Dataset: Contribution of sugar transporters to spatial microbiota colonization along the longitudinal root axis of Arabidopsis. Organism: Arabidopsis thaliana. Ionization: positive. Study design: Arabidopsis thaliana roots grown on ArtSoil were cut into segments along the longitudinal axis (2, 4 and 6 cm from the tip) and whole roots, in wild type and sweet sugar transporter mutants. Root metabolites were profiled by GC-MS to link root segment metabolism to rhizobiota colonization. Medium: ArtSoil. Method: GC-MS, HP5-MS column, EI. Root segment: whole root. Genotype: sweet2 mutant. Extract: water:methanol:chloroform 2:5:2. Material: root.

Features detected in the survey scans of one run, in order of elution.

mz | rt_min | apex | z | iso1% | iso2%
200.0 | 14.60 | 5.6e3 | - | - | -
329.1 | 14.60 | 5.6e3 | - | - | -
144.0 | 14.60 | 4.9e3 | - | - | -
142.0 | 14.60 | 4.7e3 | - | - | -
314.1 | 14.60 | 4.5e3 | - | - | -
141.0 | 14.60 | 4.5e3 | - | - | -
228.1 | 14.60 | 4.2e3 | - | - | -
71.1 | 14.60 | 3.8e3 | - | - | -
156.0 | 14.60 | 3.5e3 | - | - | -
185.0 | 14.60 | 3.4e3 | - | - | -
176.0 | 14.60 | 3.3e3 | - | - | -
170.0 | 14.60 | 3.0e3 | - | - | -
213.0 | 14.60 | 2.6e3 | - | - | -
273.1 | 14.60 | 2.5e3 | - | - | -
272.0 | 14.60 | 2.3e3 | - | - | -
341.1 | 14.60 | 2.2e3 | - | - | -
269.1 | 14.60 | 2.1e3 | - | - | -
88.0 | 14.60 | 2.1e3 | - | - | -
263.1 | 14.60 | 1.3e4 | - | - | -
216.1 | 14.60 | 6.1e3 | - | - | -
198.0 | 14.60 | 4.4e3 | - | - | -
286.1 | 14.60 | 2.3e3 | - | - | -
336.1 | 14.60 | 5.1e3 | - | - | -
291.1 | 14.60 | 4.7e3 | - | - | -
232.1 | 14.60 | 3.2e3 | - | - | -
290.1 | 14.60 | 2.4e3 | - | - | -
89.0 | 14.61 | 1.5e4 | - | - | -
114.0 | 14.61 | 7.8e3 | - | - | -
350.2 | 14.61 | 2.8e3 | - | - | -
256.1 | 14.61 | 2.8e3 | - | - | -
264.1 | 14.61 | 6.6e3 | - | - | -
376.1 | 14.61 | 2.9e3 | - | - | -
350.1 | 14.61 | 2.8e3 | - | - | -
265.1 | 14.61 | 2.3e3 | - | - | -
300.1 | 14.61 | 2.2e3 | - | - | -
337.1 | 14.61 | 2.1e3 | 1 | 29 | -
464.2 | 14.61 | 2.1e3 | 1 | 48 | -
554.3 | 14.61 | 2.9e3 | - | - | -
390.1 | 14.61 | 2.2e3 | 1 | 38 | -
503.3 | 14.64 | 6.5e3 | 1 | 47 | 25
428.2 | 14.64 | 1.9e4 | 1 | 44 | 25
403.2 | 14.64 | 5.5e3 | - | - | -
404.2 | 14.64 | 2.7e3 | - | - | -
160.0 | 14.65 | 5.5e3 | - | - | -
303.1 | 14.67 | 3.6e3 | - | - | -
295.1 | 14.69 | 1.9e4 | 1 | 31 | 11
369.1 | 14.70 | 2.2e3 | - | - | -
188.1 | 14.72 | 1.6e4 | - | - | -
258.1 | 14.74 | 3.9e3 | - | - | -
68.0 | 14.74 | 3.3e3 | - | - | -
153.0 | 14.74 | 2.5e3 | - | - | -
273.1 | 14.74 | 2.4e3 | - | - | -
115.0 | 14.75 | 2.1e4 | - | - | -
333.1 | 14.75 | 1.7e4 | - | - | -
345.2 | 14.75 | 1.4e4 | - | - | -
82.0 | 14.75 | 1.1e4 | - | - | -
240.1 | 14.75 | 1.0e4 | - | - | -
214.0 | 14.75 | 1.0e4 | - | - | -
87.0 | 14.75 | 9.7e3 | - | - | -
170.0 | 14.75 | 9.2e3 | - | - | -
126.0 | 14.75 | 8.5e3 | - | - | -
70.0 | 14.75 | 7.4e3 | - | - | -
389.2 | 14.75 | 7.4e3 | - | - | -
67.0 | 14.75 | 6.8e3 | - | - | -
85.0 | 14.75 | 6.7e3 | - | - | -
71.1 | 14.75 | 6.7e3 | - | - | -
171.0 | 14.75 | 6.3e3 | - | - | -
257.1 | 14.75 | 6.2e3 | - | - | -
241.1 | 14.75 | 6.1e3 | - | - | -
61.0 | 14.75 | 5.8e3 | 1 | 11 | -
152.0 | 14.75 | 5.4e3 | - | - | -
434.2 | 14.75 | 4.7e3 | - | - | -
185.1 | 14.75 | 4.6e3 | - | - | -
112.0 | 14.75 | 4.4e3 | - | - | -
107.0 | 14.75 | 4.3e3 | - | - | -
249.0 | 14.75 | 3.7e3 | - | - | -
181.0 | 14.75 | 2.4e3 | - | - | -
253.0 | 14.75 | 2.2e3 | - | - | -
247.1 | 14.75 | 2.0e4 | - | - | -
245.1 | 14.75 | 2.0e4 | - | - | -
256.1 | 14.75 | 1.9e4 | - | - | -
132.0 | 14.75 | 1.7e4 | - | - | -
265.1 | 14.75 | 1.7e4 | 1 | 27 | 16
358.2 | 14.75 | 1.6e4 | - | - | -
331.1 | 14.75 | 1.4e4 | - | - | -
390.2 | 14.75 | 1.4e4 | 1 | 42 | 25
242.1 | 14.75 | 1.3e4 | - | - | -
113.0 | 14.75 | 1.3e4 | - | - | -
260.1 | 14.75 | 1.3e4 | - | - | -
228.1 | 14.75 | 1.2e4 | - | - | -
88.1 | 14.75 | 1.1e4 | - | - | -
144.0 | 14.75 | 1.1e4 | - | - | -
187.1 | 14.75 | 1.1e4 | - | - | -
330.1 | 14.75 | 1.0e4 | - | - | -
200.0 | 14.75 | 1.0e4 | - | - | -
448.3 | 14.75 | 1.0e4 | 1 | 40 | -
99.0 | 14.75 | 9.9e3 | - | - | -
334.1 | 14.75 | 9.6e3 | - | - | -
248.1 | 14.75 | 8.8e3 | - | - | -
141.0 | 14.75 | 8.7e3 | - | - | -
261.1 | 14.75 | 8.7e3 | - | - | -
303.1 | 14.75 | 8.5e3 | - | - | -
290.1 | 14.75 | 8.0e3 | - | - | -
151.0 | 14.75 | 7.5e3 | - | - | -
84.0 | 14.75 | 7.5e3 | - | - | -
359.2 | 14.75 | 7.0e3 | - | - | -
316.1 | 14.75 | 6.9e3 | - | - | -
271.1 | 14.75 | 6.8e3 | - | - | -
432.2 | 14.75 | 6.4e3 | - | - | -
342.1 | 14.75 | 6.3e3 | - | - | -
198.1 | 14.75 | 6.0e3 | - | - | -
286.1 | 14.75 | 6.0e3 | 1 | 31 | -
422.2 | 14.75 | 5.9e3 | 1 | 45 | 25
196.0 | 14.75 | 5.9e3 | - | - | -
154.0 | 14.75 | 5.6e3 | - | - | -
97.0 | 14.75 | 5.5e3 | - | - | -
433.2 | 14.75 | 5.4e3 | - | - | -
360.1 | 14.75 | 5.0e3 | 1 | 37 | -
480.3 | 14.75 | 4.9e3 | 1 | 46 | 21
350.1 | 14.75 | 4.7e3 | - | - | -
180.0 | 14.75 | 4.5e3 | - | - | -
288.1 | 14.75 | 4.2e3 | - | - | -
272.1 | 14.75 | 4.1e3 | - | - | -
347.1 | 14.75 | 3.4e3 | - | - | -
110.0 | 14.75 | 3.2e3 | - | - | -
351.1 | 14.75 | 3.1e3 | 1 | 30 | -
363.2 | 14.75 | 2.9e3 | - | - | -
409.2 | 14.75 | 2.8e3 | 1 | 34 | 16
381.2 | 14.75 | 2.8e3 | - | - | -
81.0 | 14.75 | 2.8e3 | - | - | -
405.1 | 14.75 | 2.7e3 | - | - | -
407.1 | 14.75 | 2.6e3 | - | - | -
348.1 | 14.75 | 2.6e3 | - | - | -
408.2 | 14.75 | 2.5e3 | - | - | -
255.1 | 14.75 | 2.5e3 | - | - | -
394.1 | 14.75 | 2.4e3 | - | - | -
199.0 | 14.75 | 2.4e3 | - | - | -
421.2 | 14.75 | 2.4e3 | - | - | -
524.3 | 14.75 | 2.3e3 | 1 | 52 | -
166.0 | 14.75 | 2.3e3 | - | - | -
226.0 | 14.75 | 2.2e3 | - | - | -
284.0 | 14.75 | 2.2e3 | - | - | -
302.1 | 14.75 | 2.0e4 | - | - | -
268.1 | 14.75 | 1.7e4 | - | - | -
270.1 | 14.75 | 1.6e4 | - | - | -
169.0 | 14.75 | 1.4e4 | - | - | -
304.1 | 14.75 | 1.3e4 | - | - | -
259.1 | 14.75 | 1.1e4 | - | - | -
336.1 | 14.75 | 9.6e3 | 1 | 31 | -
86.0 | 14.75 | 8.6e3 | - | - | -
346.1 | 14.75 | 7.3e3 | - | - | -
168.1 | 14.75 | 7.1e3 | - | - | -
554.3 | 14.75 | 6.8e3 | - | - | -
155.0 | 14.75 | 6.7e3 | - | - | -
393.2 | 14.75 | 5.3e3 | - | - | -
254.1 | 14.75 | 5.0e3 | - | - | -
328.1 | 14.75 | 4.8e3 | - | - | -
140.0 | 14.75 | 4.8e3 | - | - | -
111.0 | 14.75 | 4.5e3 | - | - | -
555.3 | 14.75 | 4.2e3 | 1 | 50 | 15
420.2 | 14.75 | 4.1e3 | - | - | -
182.0 | 14.75 | 4.0e3 | - | - | -
98.0 | 14.75 | 3.9e3 | - | - | -
335.1 | 14.75 | 3.9e3 | - | - | -
315.1 | 14.75 | 3.8e3 | - | - | -
80.0 | 14.75 | 3.8e3 | - | - | -
523.3 | 14.75 | 3.6e3 | - | - | -
237.1 | 14.75 | 3.3e3 | - | - | -
379.1 | 14.75 | 3.3e3 | 1 | 40 | -
450.2 | 14.75 | 3.0e3 | 1 | 26 | 20
184.0 | 14.75 | 2.9e3 | - | - | -
314.1 | 14.75 | 2.8e3 | - | - | -
289.1 | 14.75 | 2.8e3 | - | - | -
139.0 | 14.75 | 2.4e3 | - | - | -
138.0 | 14.75 | 2.2e3 | - | - | -
402.1 | 14.75 | 2.1e3 | - | - | -
227.0 | 14.76 | 2.4e3 | - | - | -
128.1 | 14.80 | 1.2e4 | - | - | -
228.1 | 14.80 | 5.8e3 | - | - | -
176.1 | 14.80 | 5.0e3 | - | - | -
146.1 | 14.80 | 4.2e3 | - | - | -
140.0 | 14.80 | 4.2e3 | - | - | -
329.2 | 14.80 | 3.8e3 | - | - | -
434.2 | 14.80 | 3.6e3 | - | - | -
200.1 | 14.81 | 6.5e3 | - | - | -
403.2 | 14.81 | 3.7e3 | - | - | -
330.1 | 14.81 | 2.4e3 | - | - | -
435.2 | 14.81 | 2.3e3 | - | - | -
188.1 | 14.81 | 1.5e4 | - | - | -
518.3 | 14.81 | 7.9e3 | 1 | 53 | -
428.2 | 14.81 | 6.1e3 | 1 | 43 | 26
273.1 | 14.81 | 5.6e3 | - | - | -
520.3 | 14.81 | 2.4e3 | 1 | 32 | 20
255.1 | 14.81 | 3.0e3 | - | - | -
272.1 | 14.81 | 2.2e3 | - | - | -
303.1 | 14.82 | 9.6e3 | 1 | 28 | -
155.1 | 14.82 | 6.3e3 | - | - | -
185.0 | 14.82 | 3.2e3 | - | - | -
271.0 | 14.82 | 2.4e3 | - | - | -
289.1 | 14.82 | 2.2e3 | - | - | -
254.1 | 14.82 | 9.5e3 | - | - | -
406.2 | 14.82 | 3.4e3 | 1 | 35 | 24
258.1 | 14.82 | 2.8e3 | - | - | -
110.0 | 14.83 | 6.1e3 | - | - | -
241.0 | 14.83 | 2.2e3 | - | - | -
361.1 | 14.83 | 2.4e3 | - | - | -
316.1 | 14.86 | 2.7e3 | - | - | -
389.1 | 14.86 | 3.1e3 | - | - | -
299.2 | 14.87 | 8.1e3 | - | - | -
324.1 | 14.90 | 6.8e3 | 1 | 36 | 14
294.1 | 14.90 | 4.5e3 | - | - | -
293.1 | 14.90 | 1.1e4 | - | - | -
210.0 | 14.90 | 4.1e3 | - | - | -
151.0 | 14.90 | 2.9e3 | - | - | -
260.0 | 14.90 | 2.3e3 | - | - | -
249.1 | 14.90 | 2.3e3 | - | - | -
234.1 | 14.90 | 1.4e4 | - | - | -
203.1 | 14.90 | 1.1e4 | - | - | -
175.0 | 14.90 | 9.2e3 | 1 | 21 | -
102.1 | 14.90 | 9.0e3 | - | - | -
243.0 | 14.90 | 8.2e3 | - | - | -
245.1 | 14.90 | 6.7e3 | - | - | -
116.0 | 14.90 | 6.5e3 | - | - | -
247.1 | 14.90 | 5.6e3 | - | - | -
115.0 | 14.90 | 5.6e3 | - | - | -
302.1 | 14.90 | 5.2e3 | - | - | -
188.0 | 14.90 | 4.8e3 | - | - | -
113.0 | 14.90 | 4.5e3 | - | - | -
114.0 | 14.90 | 4.4e3 | - | - | -
259.1 | 14.90 | 4.1e3 | - | - | -
187.0 | 14.90 | 3.9e3 | - | - | -
178.0 | 14.90 | 3.1e3 | - | - | -
228.1 | 14.90 | 3.1e3 | - | - | -
209.0 | 14.90 | 2.9e3 | - | - | -
334.1 | 14.90 | 2.2e3 | - | - | -
358.2 | 14.90 | 2.2e3 | - | - | -
130.0 | 14.91 | 1.9e4 | - | - | -
100.0 | 14.91 | 1.8e4 | - | - | -
231.1 | 14.91 | 1.7e4 | - | - | -
190.1 | 14.91 | 1.7e4 | - | - | -
163.0 | 14.91 | 1.6e4 | 1 | 17 | 15
221.1 | 14.91 | 1.5e4 | 1 | 22 | 16
143.0 | 14.91 | 1.3e4 | 1 | 19 | -
177.1 | 14.91 | 1.3e4 | - | - | -
101.0 | 14.91 | 1.3e4 | - | - | -
214.1 | 14.91 | 1.2e4 | - | - | -
268.1 | 14.91 | 1.2e4 | - | - | -
306.1 | 14.91 | 1.1e4 | - | - | -
274.1 | 14.91 | 1.1e4 | - | - | -
278.1 | 14.91 | 1.1e4 | - | - | -
186.1 | 14.91 | 1.1e4 | - | - | -
376.2 | 14.91 | 1.0e4 | 1 | 35 | 16
292.1 | 14.91 | 9.9e3 | - | - | -
172.1 | 14.91 | 9.0e3 | - | - | -
300.1 | 14.91 | 8.7e3 | 1 | 26 | -
173.1 | 14.91 | 8.1e3 | - | - | -
337.2 | 14.91 | 8.0e3 | 1 | 33 | 19
83.0 | 14.91 | 7.5e3 | - | - | -
246.1 | 14.91 | 7.5e3 | - | - | -
244.1 | 14.91 | 7.2e3 | - | - | -
242.1 | 14.91 | 7.1e3 | - | - | -
273.1 | 14.91 | 6.8e3 | - | - | -
145.0 | 14.91 | 6.1e3 | - | - | -
269.1 | 14.91 | 5.7e3 | - | - | -
365.2 | 14.91 | 5.6e3 | 1 | 31 | 16
215.1 | 14.91 | 5.6e3 | - | - | -
132.0 | 14.91 | 5.2e3 | - | - | -
344.1 | 14.91 | 5.2e3 | 1 | 35 | 21
275.1 | 14.91 | 5.0e3 | - | - | -
347.2 | 14.91 | 4.6e3 | 1 | 36 | -
331.1 | 14.91 | 4.6e3 | - | - | -
262.1 | 14.91 | 4.6e3 | - | - | -
142.0 | 14.91 | 4.2e3 | - | - | -
304.1 | 14.91 | 4.1e3 | - | - | -
128.1 | 14.91 | 4.1e3 | - | - | -
97.0 | 14.91 | 4.0e3 | - | - | -
87.0 | 14.91 | 4.0e3 | - | - | -
342.1 | 14.91 | 3.9e3 | - | - | -
174.0 | 14.91 | 3.8e3 | - | - | -
333.1 | 14.91 | 3.5e3 | - | - | -
88.0 | 14.91 | 3.4e3 | - | - | -
106.0 | 14.91 | 3.3e3 | - | - | -
96.0 | 14.91 | 3.3e3 | - | - | -
364.2 | 14.91 | 3.0e3 | - | - | -
196.0 | 14.91 | 2.6e3 | - | - | -
200.0 | 14.91 | 2.6e3 | - | - | -
182.0 | 14.91 | 2.5e3 | - | - | -
170.0 | 14.91 | 2.5e3 | - | - | -
343.1 | 14.91 | 2.3e3 | - | - | -
111.0 | 14.91 | 2.2e3 | - | - | -
169.0 | 14.91 | 7.1e3 | - | - | -
216.2 | 14.91 | 6.5e3 | - | - | -
232.1 | 14.91 | 6.3e3 | - | - | -
279.1 | 14.91 | 5.9e3 | - | - | -
332.1 | 14.91 | 4.8e3 | - | - | -
270.1 | 14.91 | 3.9e3 | - | - | -
374.1 | 14.91 | 3.7e3 | 1 | 37 | -
265.0 | 14.91 | 3.3e3 | 1 | 31 | -
99.0 | 14.91 | 3.1e3 | - | - | -
156.1 | 14.91 | 2.8e3 | - | - | -
464.2 | 14.91 | 2.7e3 | - | - | -
276.1 | 14.91 | 2.5e3 | - | - | -
480.3 | 14.91 | 2.4e3 | - | - | -
317.1 | 14.91 | 2.3e3 | - | - | -
303.1 | 14.91 | 2.3e3 | - | - | -
263.1 | 14.91 | 2.2e3 | - | - | -
141.0 | 14.91 | 2.1e3 | - | - | -
202.1 | 14.92 | 9.8e3 | - | - | -
328.1 | 14.92 | 4.1e3 | 1 | 31 | -
220.1 | 14.95 | 8.2e3 | - | - | -
281.1 | 14.95 | 4.2e3 | - | - | -
354.2 | 14.95 | 3.6e3 | - | - | -
280.1 | 14.95 | 1.0e4 | - | - | -
179.0 | 14.95 | 7.1e3 | - | - | -
315.1 | 14.96 | 3.7e3 | - | - | -
157.0 | 14.97 | 1.0e4 | - | - | -
245.1 | 14.97 | 1.0e4 | - | - | -
390.2 | 14.97 | 6.6e3 | 1 | 30 | 16
246.1 | 14.97 | 4.2e3 | - | - | -
299.2 | 14.97 | 2.6e3 | - | - | -
247.0 | 14.97 | 2.3e3 | - | - | -
117.0 | 15.01 | 1.5e4 | - | - | -
319.1 | 15.02 | 8.0e3 | 1 | 28 | 20
462.2 | 15.06 | 2.9e3 | 1 | 40 | -
363.1 | 15.06 | 2.6e3 | - | - | -
346.1 | 15.07 | 2.9e3 | - | - | -
188.0 | 15.07 | 2.6e3 | - | - | -
330.1 | 15.07 | 2.3e3 | - | - | -
175.0 | 15.07 | 2.2e3 | - | - | -
159.0 | 15.07 | 2.1e3 | - | - | -
143.0 | 15.07 | 4.5e3 | - | - | -
231.0 | 15.07 | 2.7e3 | - | - | -
319.1 | 15.07 | 5.6e3 | - | - | -
229.1 | 15.07 | 3.1e3 | - | - | -
160.0 | 15.08 | 5.1e3 | - | - | -
333.1 | 15.09 | 2.1e4 | - | - | -
334.1 | 15.09 | 9.4e3 | 1 | 29 | 7
117.0 | 15.09 | 1.7e4 | 1 | 13 | -
359.1 | 15.09 | 6.1e3 | - | - | -
345.1 | 15.09 | 5.9e3 | - | - | -
259.1 | 15.09 | 5.3e3 | - | - | -
304.1 | 15.09 | 3.8e3 | - | - | -
360.1 | 15.09 | 3.6e3 | - | - | -
449.2 | 15.09 | 3.4e3 | - | - | -
260.0 | 15.09 | 3.1e3 | - | - | -
258.1 | 15.09 | 2.4e3 | - | - | -
331.1 | 15.10 | 4.5e3 | - | - | -
215.1 | 15.10 | 3.9e3 | - | - | -
303.1 | 15.10 | 3.5e3 | - | - | -
257.0 | 15.10 | 3.0e3 | - | - | -
245.0 | 15.10 | 2.5e3 | - | - | -
142.0 | 15.10 | 2.3e3 | - | - | -
450.2 | 15.10 | 4.2e3 | - | - | -
361.1 | 15.10 | 4.2e3 | - | - | -
362.1 | 15.10 | 2.2e3 | - | - | -
169.0 | 15.10 | 3.7e3 | - | - | -
163.0 | 15.10 | 2.6e3 | 1 | 21 | -
244.0 | 15.10 | 2.2e3 | - | - | -
103.0 | 15.11 | 1.7e4 | 1 | 15 | -
218.1 | 15.11 | 1.5e4 | - | - | -
191.1 | 15.11 | 1.5e4 | 1 | 20 | 17
129.0 | 15.11 | 1.3e4 | - | - | -
291.1 | 15.11 | 5.8e3 | 1 | 31 | 21
219.1 | 15.11 | 5.2e3 | - | - | -
243.1 | 15.11 | 5.1e3 | - | - | -
451.2 | 15.11 | 5.0e3 | 1 | 40 | 19
305.1 | 15.11 | 4.1e3 | - | - | -
203.0 | 15.11 | 3.3e3 | - | - | -
306.1 | 15.11 | 2.6e3 | - | - | -
204.1 | 15.11 | 1.5e4 | - | - | -
189.0 | 15.11 | 5.0e3 | - | - | -
435.2 | 15.11 | 2.8e3 | - | - | -
93.0 | 15.11 | 2.4e3 | - | - | -
265.0 | 15.12 | 2.7e3 | - | - | -
429.1 | 15.13 | 2.0e4 | 1 | 42 | -
207.0 | 15.13 | 1.8e4 | 1 | 22 | 14
341.0 | 15.13 | 1.6e4 | 1 | 34 | 25
431.1 | 15.13 | 6.1e3 | 1 | 32 | 16
267.0 | 15.13 | 4.9e3 | - | - | -
327.0 | 15.13 | 4.6e3 | 1 | 35 | 29
325.0 | 15.13 | 3.4e3 | 1 | 30 | -
461.9 | 15.13 | 2.2e3 | - | - | -
503.2 | 15.13 | 2.0e4 | 1 | 49 | -
355.1 | 15.13 | 2.0e4 | 1 | 34 | 25
415.0 | 15.13 | 9.6e3 | 1 | 36 | 29
505.1 | 15.13 | 7.0e3 | 1 | 35 | 20
295.1 | 15.13 | 5.2e3 | - | - | -
461.0 | 15.13 | 4.1e3 | - | - | -
401.0 | 15.13 | 3.7e3 | 1 | 36 | -
399.0 | 15.13 | 2.8e3 | - | - | -
475.0 | 15.13 | 2.6e3 | - | - | -
169.0 | 15.17 | 3.4e3 | - | - | -
361.2 | 15.17 | 9.9e3 | 1 | 34 | 19
243.1 | 15.17 | 3.1e3 | - | - | -
157.0 | 15.17 | 3.0e3 | - | - | -
271.1 | 15.17 | 2.9e3 | - | - | -
170.0 | 15.17 | 2.4e3 | - | - | -
319.1 | 15.19 | 3.1e3 | - | - | -
229.0 | 15.24 | 2.7e3 | - | - | -
227.0 | 15.29 | 2.3e3 | - | - | -
